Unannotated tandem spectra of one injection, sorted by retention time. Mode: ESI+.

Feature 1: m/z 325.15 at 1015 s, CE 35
145.14 3
163.05 100
181.13 27
268.18 37
269.27 32
307.06 5
308.11 5

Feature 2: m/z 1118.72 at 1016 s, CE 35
576.26 100
1047.89 34
1074.56 95
1101.89 56

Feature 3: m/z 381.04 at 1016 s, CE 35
312.02 32
313.00 100

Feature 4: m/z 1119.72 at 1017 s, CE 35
1101.56 100

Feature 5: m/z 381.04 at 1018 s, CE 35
312.03 35
312.97 100

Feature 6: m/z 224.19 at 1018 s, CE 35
154.20 15
161.07 17
163.19 14
182.07 11
183.04 36
193.30 29
196.97 40
205.74 11
206.50 14
207.20 100

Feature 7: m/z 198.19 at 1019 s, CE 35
69.10 43
81.05 62
83.14 98
93.11 46
95.07 58
97.15 100
100.10 51
107.06 62
114.16 39
121.06 45

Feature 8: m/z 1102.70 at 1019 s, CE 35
485.25 12
486.21 22
647.23 16
648.31 19
665.36 64
666.40 100
892.44 12
893.26 11
1044.31 24
1084.59 34

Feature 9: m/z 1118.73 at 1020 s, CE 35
621.34 66
986.36 36
988.86 100
1099.69 26
1100.75 69

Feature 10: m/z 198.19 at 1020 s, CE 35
69.14 53
81.15 57
83.16 100
93.06 40
95.09 40
97.17 97
100.04 41
107.03 59
111.19 44
121.22 54

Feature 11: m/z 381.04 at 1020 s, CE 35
311.92 28
312.96 100

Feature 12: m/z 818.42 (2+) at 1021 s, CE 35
679.93 50
736.55 58
744.22 15
777.78 46
778.42 18
786.64 100
1065.41 20
1164.52 37
1165.58 20
1221.58 19

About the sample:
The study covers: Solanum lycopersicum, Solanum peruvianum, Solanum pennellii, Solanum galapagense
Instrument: LTQ-FT (Thermo Fisher Scientific)
This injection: organism: Solanum lycopersicum; tissue: fruit; cultivar: Furikoma
Project: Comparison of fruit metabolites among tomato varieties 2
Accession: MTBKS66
